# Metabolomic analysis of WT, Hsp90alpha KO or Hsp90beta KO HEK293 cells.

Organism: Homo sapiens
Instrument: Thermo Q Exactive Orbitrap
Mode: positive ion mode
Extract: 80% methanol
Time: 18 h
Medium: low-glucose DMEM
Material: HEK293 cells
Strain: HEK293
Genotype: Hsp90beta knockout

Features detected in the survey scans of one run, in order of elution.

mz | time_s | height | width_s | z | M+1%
382.109 | 499 | 6.1e4 | 15 | - | -
563.127 | 499 | 5.6e4 | 10 | - | -
605.092 | 499 | 4.4e4 | 7 | - | -
304.150 | 499 | 4.4e4 | 7 | - | -
189.987 | 499 | 4.4e4 | 19 | - | -
621.069 | 499 | 4.2e4 | 6 | - | -
261.087 | 499 | 3.6e4 | 17 | - | -
541.145 | 499 | 3.5e4 | 9 | - | -
454.080 | 499 | 3.5e4 | 12 | - | -
207.081 | 499 | 3.4e4 | 20 | - | -
319.021 | 499 | 3.3e4 | 12 | - | -
343.080 | 499 | 3.2e4 | 10 | - | -
475.098 | 499 | 3.1e4 | 9 | - | -
201.123 | 499 | 2.7e4 | 19 | - | -
467.108 | 499 | 2.6e4 | 10 | - | -
303.056 | 501 | 3.6e5 | 16 | 1 | 11
130.050 | 501 | 2.8e5 | 30 | - | -
269.044 | 501 | 2.7e5 | 16 | 1 | 12
338.065 | 501 | 2.3e5 | 14 | - | -
253.066 | 501 | 1.5e5 | 17 | 1 | 14
294.093 | 501 | 1.4e5 | 22 | 1 | 16
360.047 | 501 | 1.3e5 | 17 | 1 | 16
229.154 | 501 | 1.3e5 | 15 | - | -
448.063 | 501 | 1.2e5 | 11 | - | -
426.081 | 501 | 9.8e4 | 10 | - | -
341.082 | 501 | 7.5e4 | 12 | - | -
432.086 | 501 | 6.2e4 | 9 | - | -
357.060 | 501 | 4.4e4 | 12 | - | -
291.076 | 501 | 4.0e4 | 19 | - | -
414.118 | 501 | 3.8e4 | 11 | - | -
268.148 | 501 | 3.4e4 | 19 | - | -
476.062 | 501 | 3.3e4 | 11 | - | -
288.203 | 501 | 3.0e4 | 17 | - | -
204.044 | 501 | 2.9e4 | 14 | - | -
329.066 | 501 | 2.8e4 | 12 | - | -
398.086 | 501 | 2.7e4 | 10 | - | -
161.092 | 501 | 2.6e4 | 20 | - | -
103.086 | 502 | 1.6e5 | 194 | - | -
190.107 | 502 | 1.0e5 | 16 | - | -
310.071 | 502 | 9.6e4 | 21 | - | -
344.070 | 502 | 8.1e4 | 15 | - | -
143.081 | 503 | 9.1e4 | 51 | - | -
599.087 | 503 | 3.2e4 | 11 | - | -
286.159 | 504 | 1.0e5 | 19 | - | -
452.095 | 504 | 8.7e4 | 11 | - | -
436.117 | 504 | 5.5e4 | 11 | - | -
466.074 | 504 | 5.0e4 | 9 | - | -
444.092 | 504 | 4.9e4 | 9 | - | -
280.139 | 504 | 4.8e4 | 17 | - | -
428.114 | 504 | 4.8e4 | 8 | - | -
315.049 | 504 | 3.4e4 | 10 | - | -
414.135 | 504 | 3.1e4 | 6 | - | -
450.097 | 504 | 2.8e4 | 5 | - | -
321.054 | 506 | 7.2e4 | 12 | - | -
109.084 | 506 | 6.6e4 | 204 | - | -
356.076 | 506 | 6.2e4 | 10 | - | -
430.112 | 506 | 5.9e4 | 9 | - | -
339.066 | 506 | 5.2e4 | 14 | - | -
333.060 | 506 | 5.0e4 | 10 | - | -
126.074 | 506 | 3.9e4 | 77 | - | -
301.070 | 506 | 3.8e4 | 8 | - | -
299.072 | 506 | 3.7e4 | 8 | - | -
488.056 | 506 | 3.1e4 | 9 | - | -
342.097 | 506 | 2.9e4 | 16 | - | -
343.048 | 507 | 9.3e4 | 12 | - | -
337.031 | 507 | 6.1e4 | 12 | - | -
193.028 | 507 | 4.3e4 | 12 | - | -
260.196 | 507 | 2.9e4 | 10 | - | -
162.014 | 507 | 2.6e4 | 11 | - | -
249.016 | 508 | 3.1e4 | 15 | - | -
311.982 | 508 | 3.0e4 | 34 | - | -
189.123 | 509 | 1.9e5 | 14 | 1 | 13
211.105 | 509 | 8.2e4 | 11 | - | -
142.948 | 509 | 7.9e4 | 35 | - | -
258.991 | 509 | 4.4e4 | 14 | - | -
291.026 | 509 | 4.2e4 | 24 | - | -
357.212 | 509 | 3.0e4 | 10 | - | -
275.048 | 509 | 2.9e4 | 19 | - | -
175.071 | 509 | 2.8e4 | 19 | - | -
494.073 | 509 | 2.7e4 | 7 | - | -
197.053 | 511 | 4.9e4 | 17 | - | -
142.086 | 511 | 3.8e4 | 145 | - | -
310.176 | 511 | 3.3e4 | 22 | - | -
148.993 | 511 | 3.2e4 | 15 | - | -
242.163 | 511 | 3.1e4 | 6 | - | -
199.169 | 511 | 2.8e4 | 155 | - | -
153.102 | 511 | 2.6e4 | 26 | - | -
118.122 | 512 | 5.1e4 | 90 | - | -
173.128 | 512 | 4.6e4 | 74 | - | -
158.037 | 512 | 4.5e4 | 212 | - | -
185.092 | 512 | 3.3e4 | 79 | - | -
226.012 | 513 | 6.5e4 | 15 | - | -
211.144 | 513 | 4.3e4 | 9 | - | -
80.948 | 513 | 3.6e4 | 12 | - | -
169.079 | 513 | 3.4e4 | 15 | - | -
166.107 | 513 | 2.9e4 | 16 | - | -
200.068 | 513 | 2.7e4 | 7 | - | -
236.113 | 513 | 2.6e4 | 17 | - | -
182.048 | 514 | 3.4e5 | 20 | - | -
163.110 | 514 | 2.8e5 | 14 | - | -
125.107 | 514 | 9.7e4 | 10 | - | -
146.111 | 514 | 7.6e4 | 12 | - | -
138.055 | 514 | 4.6e4 | 33 | - | -
349.070 | 514 | 3.7e4 | 11 | - | -
126.091 | 514 | 3.5e4 | 25 | - | -
102.124 | 514 | 3.1e4 | 72 | - | -
222.196 | 515 | 8.7e4 | 11 | - | -
142.134 | 515 | 7.3e4 | 10 | - | -
377.069 | 515 | 5.7e4 | 11 | - | -
146.092 | 515 | 4.7e4 | 14 | - | -
172.060 | 515 | 4.3e4 | 22 | - | -
180.886 | 515 | 3.4e4 | 5 | - | -
344.237 | 515 | 3.1e4 | 11 | - | -
141.102 | 515 | 3.0e4 | 21 | - | -
162.104 | 517 | 1.9e5 | 18 | - | -
162.125 | 517 | 7.9e4 | 12 | - | -
371.052 | 517 | 7.8e4 | 13 | - | -
390.096 | 517 | 7.7e4 | 12 | - | -
247.003 | 517 | 3.6e4 | 6 | - | -
165.047 | 517 | 3.2e4 | 21 | - | -
155.118 | 517 | 3.2e4 | 29 | - | -
502.127 | 517 | 2.7e4 | 11 | - | -
144.048 | 518 | 3.4e5 | 11 | - | -
122.071 | 518 | 2.0e5 | 11 | - | -
291.640 | 518 | 8.9e4 | 37 | - | -
263.061 | 518 | 7.8e4 | 16 | - | -
168.099 | 518 | 7.5e4 | 12 | - | -
266.109 | 518 | 5.8e4 | 12 | - | -
274.187 | 518 | 3.7e4 | 12 | - | -
393.113 | 518 | 3.5e4 | 11 | - | -
147.116 | 518 | 3.4e4 | 9 | - | -
343.233 | 519 | 1.8e5 | 15 | - | -
530.144 | 519 | 6.9e4 | 11 | - | -
135.055 | 519 | 4.5e4 | 11 | - | -
540.087 | 519 | 4.2e4 | 14 | - | -
168.123 | 519 | 4.2e4 | 81 | - | -
267.071 | 519 | 4.1e4 | 13 | - | -
407.106 | 519 | 3.9e4 | 17 | - | -
149.071 | 519 | 3.9e4 | 83 | - | -
227.043 | 519 | 3.7e4 | 11 | - | -
529.133 | 519 | 3.6e4 | 9 | - | -
574.107 | 519 | 3.2e4 | 9 | - | -
305.098 | 520 | 2.3e5 | 20 | - | -
164.070 | 520 | 8.4e4 | 16 | - | -
184.088 | 520 | 8.4e4 | 16 | - | -
327.079 | 520 | 7.7e4 | 25 | - | -
581.165 | 520 | 6.3e4 | 10 | - | -
552.126 | 520 | 6.2e4 | 10 | - | -
320.065 | 520 | 5.9e4 | 24 | - | -
442.128 | 520 | 5.8e4 | 10 | - | -
180.044 | 520 | 5.7e4 | 28 | - | -
118.065 | 520 | 5.3e4 | 16 | - | -
279.038 | 520 | 5.3e4 | 26 | - | -
400.090 | 520 | 4.4e4 | 15 | - | -
426.150 | 520 | 4.3e4 | 12 | - | -
384.113 | 520 | 4.1e4 | 14 | - | -
123.074 | 520 | 3.8e4 | 7 | - | -
406.181 | 520 | 3.8e4 | 37 | - | -
514.166 | 520 | 3.7e4 | 6 | - | -
603.147 | 520 | 3.6e4 | 6 | - | -
145.257 | 520 | 3.6e4 | 11 | - | -
307.095 | 520 | 3.3e4 | 22 | - | -
182.072 | 522 | 2.1e5 | 15 | - | -
423.083 | 522 | 1.2e5 | 15 | 1 | 19
582.175 | 522 | 1.0e5 | 10 | 1 | 33
566.197 | 522 | 9.4e4 | 11 | 1 | 40
233.051 | 522 | 7.0e4 | 26 | - | -
588.179 | 522 | 3.7e4 | 12 | - | -
190.090 | 522 | 3.4e4 | 7 | - | -
87.044 | 522 | 3.2e4 | 12 | - | -
370.160 | 522 | 2.7e4 | 9 | - | -
223.107 | 523 | 2.8e5 | 14 | 1 | 11
280.049 | 523 | 2.2e5 | 21 | - | -
401.101 | 523 | 1.8e5 | 14 | 1 | 31
204.063 | 523 | 9.1e4 | 10 | - | -
183.061 | 523 | 9.0e4 | 56 | - | -
395.079 | 523 | 7.1e4 | 16 | - | -
302.081 | 523 | 6.9e4 | 20 | - | -
461.123 | 523 | 6.3e4 | 12 | - | -
264.071 | 523 | 5.9e4 | 22 | - | -
227.069 | 523 | 5.6e4 | 33 | - | -
146.019 | 523 | 5.2e4 | 76 | - | -
257.124 | 523 | 4.6e4 | 9 | - | -
200.996 | 523 | 4.2e4 | 35 | - | -
160.076 | 523 | 4.2e4 | 10 | - | -
98.975 | 523 | 4.1e4 | 33 | - | -
429.100 | 523 | 4.1e4 | 15 | - | -
145.133 | 523 | 3.9e4 | 15 | - | -
181.163 | 523 | 3.0e4 | 83 | - | -
582.272 | 524 | 1.6e5 | 19 | 1 | 28
532.177 | 524 | 1.6e5 | 10 | 1 | 38
223.058 | 524 | 1.5e5 | 67 | - | -
321.075 | 524 | 1.5e5 | 20 | 1 | 17
183.078 | 524 | 1.1e5 | 16 | - | -
445.145 | 524 | 9.3e4 | 12 | 1 | 39
548.154 | 524 | 8.6e4 | 10 | - | -
554.158 | 524 | 8.1e4 | 11 | 1 | 31
343.057 | 524 | 7.4e4 | 25 | - | -
570.136 | 524 | 5.8e4 | 11 | - | -
547.143 | 524 | 5.6e4 | 11 | - | -
